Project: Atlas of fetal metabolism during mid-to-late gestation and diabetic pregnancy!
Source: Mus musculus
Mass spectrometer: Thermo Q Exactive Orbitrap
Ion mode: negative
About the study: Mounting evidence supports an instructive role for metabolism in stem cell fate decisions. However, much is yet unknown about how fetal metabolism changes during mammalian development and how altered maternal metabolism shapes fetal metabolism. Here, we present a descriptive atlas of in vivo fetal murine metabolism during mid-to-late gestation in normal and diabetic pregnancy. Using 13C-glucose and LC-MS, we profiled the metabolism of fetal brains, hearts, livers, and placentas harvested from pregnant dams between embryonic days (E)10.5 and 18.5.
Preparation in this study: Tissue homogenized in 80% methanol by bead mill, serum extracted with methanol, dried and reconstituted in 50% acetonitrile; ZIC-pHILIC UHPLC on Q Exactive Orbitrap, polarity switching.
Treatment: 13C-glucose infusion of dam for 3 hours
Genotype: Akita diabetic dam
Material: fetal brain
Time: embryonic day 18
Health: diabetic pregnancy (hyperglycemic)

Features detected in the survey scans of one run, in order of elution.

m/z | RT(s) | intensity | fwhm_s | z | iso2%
89.041 | 111 | 4.9e4 | 21 | - | -
227.128 | 111 | 4.5e4 | 24 | - | -
244.118 | 111 | 3.6e4 | 27 | - | -
173.117 | 114 | 1.7e5 | 17 | - | -
145.085 | 114 | 1.6e5 | 12 | - | -
187.133 | 114 | 1.2e5 | 24 | - | -
222.043 | 114 | 1.2e5 | 12 | - | -
514.283 | 114 | 8.6e4 | 15 | - | -
141.091 | 114 | 7.4e4 | 17 | - | -
213.112 | 114 | 6.0e4 | 17 | - | -
377.268 | 114 | 5.7e4 | 12 | - | -
145.122 | 114 | 5.5e4 | 12 | - | -
259.154 | 114 | 3.8e4 | 12 | - | -
203.128 | 114 | 3.3e4 | 15 | - | -
213.160 | 117 | 1.7e5 | 9 | - | -
157.086 | 117 | 1.6e5 | 15 | - | -
201.112 | 117 | 1.5e5 | 18 | - | -
189.112 | 117 | 1.1e5 | 15 | - | -
218.048 | 117 | 7.9e4 | 28 | - | -
243.123 | 117 | 7.1e4 | 12 | - | -
185.027 | 117 | 6.8e4 | 45 | - | -
175.096 | 117 | 5.9e4 | 15 | - | -
227.092 | 117 | 5.0e4 | 18 | - | -
241.107 | 117 | 4.4e4 | 15 | - | -
197.081 | 117 | 4.4e4 | 15 | - | -
237.160 | 117 | 3.6e4 | 15 | - | -
216.087 | 117 | 2.6e4 | 18 | - | -
200.128 | 120 | 2.3e5 | 12 | - | -
239.102 | 120 | 1.7e5 | 9 | - | -
233.102 | 120 | 1.4e5 | 12 | - | -
258.170 | 120 | 1.0e5 | 9 | - | -
187.096 | 120 | 1.0e5 | 24 | - | -
242.139 | 120 | 9.6e4 | 9 | - | -
241.144 | 120 | 9.4e4 | 30 | - | -
215.091 | 120 | 8.9e4 | 18 | - | -
169.086 | 120 | 8.8e4 | 18 | - | -
226.108 | 120 | 8.5e4 | 42 | - | -
205.107 | 120 | 8.3e4 | 15 | - | -
127.075 | 120 | 7.7e4 | 18 | - | -
115.087 | 120 | 7.5e4 | 12 | - | -
184.097 | 120 | 7.5e4 | 9 | - | -
185.080 | 120 | 6.1e4 | 27 | - | -
201.076 | 120 | 5.7e4 | 56 | - | -
170.081 | 120 | 5.4e4 | 21 | - | -
245.139 | 120 | 4.9e4 | 21 | - | -
235.121 | 120 | 4.8e4 | 16 | - | -
217.107 | 120 | 4.8e4 | 18 | - | -
155.070 | 120 | 4.5e4 | 27 | - | -
213.077 | 120 | 4.2e4 | 59 | - | -
152.070 | 120 | 4.2e4 | 15 | - | -
184.951 | 120 | 4.1e4 | 21 | - | -
245.102 | 120 | 3.8e4 | 22 | - | -
216.123 | 120 | 3.7e4 | 12 | - | -
162.021 | 120 | 3.6e4 | 12 | - | -
243.086 | 120 | 3.3e4 | 38 | - | -
253.085 | 120 | 2.8e4 | 286 | - | -
113.023 | 123 | 1.8e5 | 31 | - | -
140.070 | 123 | 6.9e4 | 104 | - | -
310.129 | 123 | 3.5e4 | 28 | - | -
185.044 | 123 | 2.4e4 | 41 | - | -
188.092 | 126 | 2.2e5 | 31 | - | -
170.100 | 126 | 6.4e4 | 59 | - | -
139.006 | 126 | 3.7e4 | 110 | - | -
151.039 | 126 | 1.8e4 | 35 | - | -
170.996 | 129 | 2.2e5 | 200 | - | -
178.050 | 129 | 1.9e5 | 41 | - | -
665.300 | 129 | 7.4e4 | 16 | - | -
343.062 | 129 | 3.3e4 | 86 | - | -
164.034 | 129 | 1.7e4 | 61 | - | -
179.010 | 132 | 2.2e5 | 19 | - | -
91.021 | 132 | 1.4e5 | 35 | - | -
242.006 | 132 | 9.0e4 | 19 | - | -
126.000 | 132 | 5.6e4 | 32 | - | -
182.930 | 132 | 4.8e4 | 65 | - | -
166.045 | 132 | 2.1e4 | 19 | - | -
88.003 | 132 | 1.3e4 | 67 | - | -
116.927 | 135 | 9.0e4 | 19 | - | -
122.966 | 135 | 9.0e4 | 118 | - | -
377.141 | 135 | 3.9e4 | 99 | - | -
182.946 | 135 | 3.9e4 | 66 | - | -
206.021 | 135 | 3.7e4 | 22 | - | -
171.112 | 135 | 3.4e4 | 26 | - | -
182.976 | 135 | 3.1e4 | 108 | - | -
188.034 | 135 | 3.0e4 | 45 | - | -
156.942 | 135 | 1.8e4 | 99 | - | -
253.080 | 135 | 1.7e4 | 57 | - | -
184.945 | 135 | 1.3e4 | 95 | - | -
182.898 | 139 | 1.4e5 | 29 | - | -
182.989 | 139 | 1.4e5 | 41 | - | -
120.993 | 139 | 1.2e5 | 16 | - | -
121.042 | 139 | 1.2e5 | 22 | - | -
121.023 | 139 | 6.5e4 | 13 | - | -
149.026 | 139 | 4.3e4 | 38 | - | -
166.076 | 139 | 3.1e4 | 29 | - | -
121.021 | 139 | 2.4e4 | 32 | - | -
121.036 | 139 | 2.3e4 | 35 | - | -
275.103 | 139 | 2.2e4 | 41 | - | -
116.070 | 139 | 2.2e4 | 112 | - | -
421.167 | 139 | 1.7e4 | 86 | - | -
206.138 | 139 | 1.5e4 | 26 | - | -
137.985 | 139 | 1.4e4 | 96 | - | -
115.002 | 142 | 1.0e5 | 25 | - | -
296.081 | 142 | 8.6e4 | 35 | - | -
215.046 | 142 | 3.1e4 | 96 | - | -
77.038 | 142 | 2.3e4 | 22 | - | -
209.089 | 142 | 1.7e4 | 70 | - | -
176.037 | 145 | 1.8e5 | 45 | 1 | -
121.064 | 145 | 9.6e4 | 29 | - | -
121.024 | 145 | 7.1e4 | 25 | - | -
99.007 | 145 | 4.7e4 | 32 | - | -
411.187 | 145 | 4.0e4 | 29 | - | -
232.118 | 145 | 3.4e4 | 54 | - | -
121.046 | 145 | 2.8e4 | 29 | - | -
231.134 | 145 | 2.3e4 | 54 | - | -
182.925 | 145 | 2.2e4 | 25 | - | -
160.024 | 145 | 1.8e4 | 134 | - | -
279.056 | 145 | 1.3e4 | 19 | - | -
188.985 | 148 | 2.2e5 | 19 | - | -
121.013 | 148 | 1.1e5 | 16 | - | -
146.027 | 148 | 7.8e4 | 45 | - | -
184.967 | 148 | 7.4e4 | 115 | - | -
277.059 | 148 | 4.5e4 | 29 | - | -
727.371 | 148 | 3.3e4 | 22 | 1 | -
127.050 | 148 | 2.5e4 | 51 | - | -
121.034 | 148 | 2.5e4 | 38 | - | -
164.983 | 148 | 1.5e4 | 32 | - | -
133.086 | 148 | 1.4e4 | 13 | - | -
452.170 | 148 | 1.3e4 | 19 | - | -
194.048 | 148 | 1.3e4 | 22 | - | -
121.039 | 151 | 1.4e5 | 13 | - | -
304.078 | 151 | 9.4e4 | 35 | - | -
130.930 | 151 | 6.8e4 | 35 | - | -
123.901 | 151 | 5.1e4 | 45 | - | -
105.934 | 151 | 5.0e4 | 29 | - | -
114.935 | 151 | 4.4e4 | 32 | - | -
174.022 | 151 | 4.4e4 | 44 | - | -
121.032 | 151 | 3.7e4 | 38 | - | -
132.928 | 151 | 2.9e4 | 26 | - | -
116.933 | 151 | 2.6e4 | 26 | - | -
166.060 | 151 | 2.2e4 | 26 | - | -
125.899 | 151 | 2.1e4 | 38 | - | -
132.866 | 151 | 2.0e4 | 26 | - | -
285.072 | 151 | 1.9e4 | 26 | - | -
107.933 | 151 | 1.4e4 | 38 | - | -
160.968 | 151 | 1.3e4 | 80 | - | -
242.982 | 154 | 8.6e4 | 42 | - | -
194.905 | 154 | 8.5e4 | 22 | - | -
361.045 | 154 | 3.4e4 | 54 | - | -
263.064 | 154 | 2.1e4 | 29 | - | -
231.086 | 154 | 1.3e4 | 26 | - | -
139.974 | 154 | 1.3e4 | 35 | - | -
250.036 | 158 | 1.2e5 | 114 | - | -
188.938 | 158 | 6.4e4 | 92 | - | -
118.058 | 158 | 3.3e4 | 48 | - | -
228.931 | 158 | 3.0e4 | 77 | - | -
210.007 | 158 | 2.9e4 | 32 | - | -
182.927 | 158 | 2.7e4 | 70 | - | -
98.948 | 158 | 2.5e4 | 13 | - | -
206.949 | 158 | 2.4e4 | 83 | - | -
410.041 | 158 | 2.1e4 | 105 | - | -
197.022 | 158 | 1.8e4 | 32 | - | -
261.149 | 158 | 1.4e4 | 92 | - | -
479.213 | 158 | 1.3e4 | 19 | - | -
151.050 | 161 | 1.5e5 | 32 | 1 | -
206.046 | 161 | 1.4e5 | 121 | - | -
100.021 | 161 | 4.6e4 | 48 | - | -
166.110 | 161 | 3.3e4 | 60 | - | -
312.010 | 161 | 3.1e4 | 86 | - | -
235.953 | 161 | 2.6e4 | 89 | - | -
355.097 | 161 | 2.4e4 | 89 | - | -
260.928 | 161 | 1.4e4 | 64 | - | -
219.939 | 161 | 1.4e4 | 96 | - | -
436.102 | 161 | 1.4e4 | 19 | - | -
121.063 | 164 | 6.7e4 | 38 | - | -
144.011 | 164 | 5.7e4 | 45 | - | -
220.935 | 164 | 4.8e4 | 115 | - | -
290.028 | 164 | 4.7e4 | 83 | - | -
185.025 | 164 | 4.5e4 | 73 | - | -
184.953 | 164 | 3.9e4 | 118 | - | -
140.977 | 164 | 3.6e4 | 96 | - | -
272.018 | 164 | 3.6e4 | 86 | - | -
166.956 | 164 | 3.4e4 | 102 | - | -
204.912 | 164 | 3.2e4 | 86 | - | -
172.060 | 164 | 1.8e4 | 102 | - | -
211.036 | 164 | 1.6e4 | 29 | - | -
316.044 | 164 | 1.6e4 | 73 | - | -
208.934 | 164 | 1.5e4 | 77 | - | -
244.905 | 164 | 1.4e4 | 64 | - | -
228.050 | 164 | 1.3e4 | 29 | - | -
183.027 | 167 | 1.5e5 | 35 | - | -
177.021 | 167 | 9.2e4 | 32 | - | -
199.017 | 167 | 2.9e4 | 22 | - | -
320.894 | 167 | 2.8e4 | 105 | - | -
173.956 | 167 | 2.8e4 | 96 | - | -
138.940 | 167 | 2.5e4 | 105 | - | -
204.032 | 167 | 2.5e4 | 45 | - | -
166.045 | 167 | 2.3e4 | 96 | - | -
145.024 | 167 | 1.5e4 | 22 | - | -
258.145 | 167 | 1.4e4 | 45 | - | -
276.054 | 167 | 1.4e4 | 38 | - | -
360.887 | 167 | 1.3e4 | 19 | - | -
288.057 | 167 | 1.3e4 | 86 | - | -
113.034 | 170 | 1.1e5 | 32 | - | -
187.107 | 170 | 3.4e4 | 64 | - | -
232.924 | 170 | 3.1e4 | 80 | - | -
174.953 | 170 | 2.3e4 | 83 | - | -
188.001 | 170 | 2.1e4 | 19 | - | -
151.006 | 170 | 2.0e4 | 45 | - | -
166.047 | 170 | 2.0e4 | 26 | - | -
160.948 | 170 | 1.8e4 | 134 | - | -
398.872 | 170 | 1.2e4 | 54 | - | -
217.118 | 173 | 6.8e4 | 45 | - | -
192.032 | 173 | 5.5e4 | 45 | - | -
126.055 | 173 | 2.3e4 | 86 | - | -
335.987 | 173 | 1.5e4 | 32 | - | -
404.112 | 173 | 1.4e4 | 13 | - | -
278.114 | 173 | 1.4e4 | 51 | - | -
230.139 | 173 | 1.2e4 | 26 | - | -
217.003 | 177 | 1.3e5 | 42 | - | -
152.045 | 177 | 2.9e4 | 38 | - | -
164.985 | 177 | 2.8e4 | 22 | - | -
199.959 | 177 | 2.2e4 | 19 | - | -
119.070 | 177 | 2.0e4 | 26 | - | -
134.972 | 177 | 1.8e4 | 96 | - | -
158.027 | 177 | 1.6e4 | 26 | - | -
210.043 | 177 | 1.5e4 | 29 | - | -
182.987 | 180 | 1.3e5 | 64 | - | -
197.962 | 180 | 6.3e4 | 26 | - | -
219.000 | 180 | 5.0e4 | 38 | - | -
252.087 | 180 | 4.8e4 | 48 | - | -
284.088 | 180 | 2.7e4 | 42 | - | -
133.990 | 180 | 2.5e4 | 35 | - | -
158.045 | 180 | 2.3e4 | 54 | - | -
215.103 | 180 | 2.3e4 | 48 | - | -
266.010 | 180 | 2.1e4 | 102 | - | -
460.192 | 180 | 2.1e4 | 19 | - | -
166.060 | 180 | 1.9e4 | 45 | - | -
297.916 | 180 | 1.9e4 | 99 | - | -
397.171 | 180 | 1.7e4 | 26 | - | -
280.902 | 180 | 1.7e4 | 86 | - | -
168.998 | 180 | 1.4e4 | 19 | - | -
115.039 | 183 | 1.8e5 | 54 | - | -
227.066 | 183 | 1.5e5 | 32 | 1 | -
290.062 | 183 | 6.1e4 | 29 | - | -
223.075 | 183 | 4.0e4 | 48 | - | -
222.076 | 183 | 3.3e4 | 48 | - | -
218.019 | 183 | 3.3e4 | 38 | - | -
263.043 | 183 | 2.7e4 | 29 | - | -
390.097 | 183 | 2.1e4 | 13 | - | -
261.043 | 183 | 2.1e4 | 38 | - | -
381.132 | 183 | 1.9e4 | 32 | - | -
230.985 | 183 | 1.7e4 | 115 | - | -
249.049 | 183 | 1.7e4 | 26 | - | -
175.060 | 183 | 1.6e4 | 77 | - | -
446.177 | 186 | 8.7e4 | 29 | 1 | -
255.088 | 186 | 4.1e4 | 42 | - | -
218.191 | 186 | 3.1e4 | 22 | - | -
111.007 | 186 | 3.1e4 | 51 | - | -
281.088 | 186 | 2.8e4 | 35 | - | -
470.007 | 186 | 2.4e4 | 92 | - | -
310.115 | 186 | 2.4e4 | 38 | - | -
171.076 | 186 | 1.4e4 | 83 | - | -
325.106 | 186 | 1.3e4 | 29 | - | -
281.098 | 189 | 1.4e5 | 38 | 1 | -
163.070 | 189 | 6.8e4 | 42 | 1 | -
149.045 | 189 | 5.1e4 | 38 | - | -
218.112 | 189 | 3.1e4 | 29 | - | -
184.968 | 189 | 2.8e4 | 115 | - | -
436.113 | 189 | 2.0e4 | 29 | - | -
491.989 | 189 | 1.7e4 | 92 | - | -
225.087 | 189 | 1.4e4 | 64 | - | -
184.994 | 189 | 1.3e4 | 64 | - | -
314.135 | 189 | 1.3e4 | 48 | - | -
262.066 | 193 | 5.9e4 | 45 | - | -
218.113 | 193 | 4.1e4 | 38 | - | -
704.391 | 193 | 1.9e4 | 32 | - | -
264.090 | 193 | 1.5e4 | 32 | - | -
114.018 | 193 | 1.4e4 | 83 | - | -
103.027 | 193 | 1.3e4 | 54 | - | -
240.084 | 196 | 2.0e5 | 48 | 1 | -
322.076 | 196 | 1.1e5 | 45 | - | -
198.953 | 196 | 9.5e4 | 185 | - | -
163.017 | 196 | 8.8e4 | 29 | - | -
429.190 | 196 | 6.1e4 | 54 | 1 | -
218.136 | 196 | 5.4e4 | 29 | - | -
218.187 | 196 | 4.6e4 | 51 | - | -
146.081 | 196 | 3.7e4 | 57 | - | -
254.079 | 196 | 2.9e4 | 38 | - | -
459.194 | 196 | 2.5e4 | 38 | - | -
259.014 | 196 | 2.2e4 | 45 | - | -
194.939 | 196 | 1.7e4 | 83 | - | -
346.048 | 196 | 1.7e4 | 26 | - | -
218.117 | 196 | 1.5e4 | 26 | - | -
237.054 | 196 | 1.4e4 | 22 | - | -
85.003 | 196 | 1.3e4 | 22 | - | -
392.067 | 199 | 1.9e5 | 35 | 1 | -
182.896 | 199 | 1.4e5 | 32 | - | -
132.011 | 199 | 1.4e5 | 38 | - | -
400.053 | 199 | 1.0e5 | 35 | 1 | -
276.931 | 199 | 7.2e4 | 102 | - | -
215.066 | 199 | 3.9e4 | 48 | - | -
182.946 | 199 | 3.5e4 | 67 | - | -
151.011 | 199 | 3.5e4 | 19 | - | -
309.112 | 199 | 3.4e4 | 48 | - | -
321.080 | 199 | 3.4e4 | 42 | - | -
451.172 | 199 | 2.8e4 | 48 | - | -
182.045 | 199 | 2.8e4 | 35 | - | -
456.234 | 199 | 2.8e4 | 32 | - | -
399.057 | 199 | 2.5e4 | 35 | - | -
445.198 | 199 | 2.1e4 | 38 | - | -
256.058 | 199 | 2.1e4 | 48 | - | -
208.027 | 199 | 1.9e4 | 19 | - | -
411.088 | 199 | 1.9e4 | 73 | - | -
344.058 | 199 | 1.5e4 | 32 | - | -
478.030 | 199 | 1.4e4 | 16 | - | -
136.006 | 199 | 1.4e4 | 22 | - | -
112.016 | 199 | 1.4e4 | 19 | - | -
111.023 | 199 | 1.2e4 | 13 | - | -
212.001 | 202 | 1.9e5 | 19 | 1 | -
298.913 | 202 | 6.4e4 | 111 | 1 | -
188.055 | 202 | 5.5e4 | 51 | - | -
266.089 | 202 | 4.5e4 | 38 | - | -
218.140 | 202 | 4.3e4 | 45 | - | -
197.957 | 202 | 2.7e4 | 108 | - | -
110.987 | 202 | 2.3e4 | 22 | - | -
257.924 | 202 | 2.3e4 | 105 | - | -
111.031 | 202 | 2.0e4 | 22 | - | -
236.004 | 202 | 1.8e4 | 77 | - | -
344.145 | 202 | 1.6e4 | 48 | - | -
422.035 | 202 | 1.5e4 | 42 | - | -
277.931 | 202 | 1.4e4 | 86 | - | -
322.107 | 202 | 1.4e4 | 19 | - | -
100.039 | 202 | 1.4e4 | 77 | - | -
180.040 | 206 | 5.1e4 | 41 | - | -
257.077 | 206 | 3.8e4 | 38 | - | -
218.094 | 206 | 3.7e4 | 25 | - | -
105.054 | 206 | 2.7e4 | 115 | - | -
358.879 | 206 | 2.0e4 | 77 | - | -
218.088 | 206 | 2.0e4 | 19 | - | -
184.936 | 206 | 1.7e4 | 16 | - | -
221.029 | 206 | 1.7e4 | 38 | - | -
244.099 | 206 | 1.5e4 | 45 | - | -
236.173 | 206 | 1.5e4 | 105 | - | -
218.146 | 206 | 1.4e4 | 29 | - | -
94.982 | 206 | 1.4e4 | 67 | - | -
180.032 | 209 | 1.2e5 | 48 | - | -
73.028 | 209 | 9.0e4 | 86 | - | -
243.080 | 209 | 3.0e4 | 54 | - | -
275.934 | 209 | 2.1e4 | 99 | - | -
409.181 | 209 | 1.8e4 | 25 | - | -
219.100 | 209 | 1.8e4 | 48 | - | -
207.087 | 209 | 1.6e4 | 35 | - | -
122.023 | 209 | 1.3e4 | 32 | - | -
139.974 | 209 | 1.3e4 | 29 | - | -
115.002 | 212 | 1.0e5 | 80 | - | -
258.920 | 212 | 7.8e4 | 108 | - | -
144.029 | 212 | 6.9e4 | 48 | 1 | -
88.039 | 212 | 6.2e4 | 64 | - | -
243.134 | 212 | 4.0e4 | 86 | - | -
165.055 | 212 | 2.7e4 | 35 | - | -
167.014 | 212 | 2.1e4 | 29 | - | -
133.060 | 212 | 1.7e4 | 32 | - | -
163.060 | 212 | 1.3e4 | 19 | - | -
182.936 | 215 | 1.5e5 | 86 | - | -
408.114 | 215 | 5.8e4 | 29 | - | -
184.933 | 215 | 4.9e4 | 89 | - | -
166.030 | 215 | 3.9e4 | 19 | - | -
394.091 | 215 | 3.8e4 | 22 | - | -
256.093 | 215 | 3.3e4 | 48 | - | -
355.060 | 215 | 1.8e4 | 19 | - | -
430.095 | 215 | 1.6e4 | 19 | - | -
409.127 | 215 | 1.3e4 | 29 | - | -
212.053 | 215 | 1.2e4 | 16 | - | -
379.014 | 218 | 1.8e5 | 29 | 1 | -
216.087 | 218 | 9.4e4 | 48 | - | -
165.994 | 218 | 8.3e4 | 41 | - | -
184.951 | 218 | 4.1e4 | 133 | - | -
227.991 | 218 | 3.3e4 | 29 | - | -
166.046 | 218 | 3.3e4 | 19 | - | -
489.101 | 218 | 2.5e4 | 22 | - | -
137.034 | 218 | 2.2e4 | 86 | - | -
110.974 | 218 | 2.1e4 | 19 | - | -
174.055 | 218 | 1.6e4 | 22 | - | -
203.103 | 218 | 1.5e4 | 22 | - | -
148.006 | 218 | 1.4e4 | 16 | - | -
306.026 | 218 | 1.4e4 | 19 | - | -
94.976 | 218 | 1.4e4 | 29 | - | -
123.055 | 218 | 1.2e4 | 57 | - | -
187.999 | 221 | 1.3e5 | 29 | - | -
166.073 | 221 | 8.3e4 | 29 | - | -
105.045 | 221 | 7.1e4 | 13 | - | -
377.105 | 221 | 6.7e4 | 38 | - | -
210.985 | 221 | 4.1e4 | 29 | - | -
355.024 | 221 | 3.7e4 | 29 | - | -
144.065 | 221 | 3.7e4 | 48 | - | -
142.049 | 221 | 3.5e4 | 147 | - | -
185.012 | 221 | 3.1e4 | 41 | - | -
370.954 | 221 | 2.9e4 | 32 | - | -
400.091 | 221 | 2.9e4 | 70 | - | -
461.966 | 221 | 2.7e4 | 22 | - | -
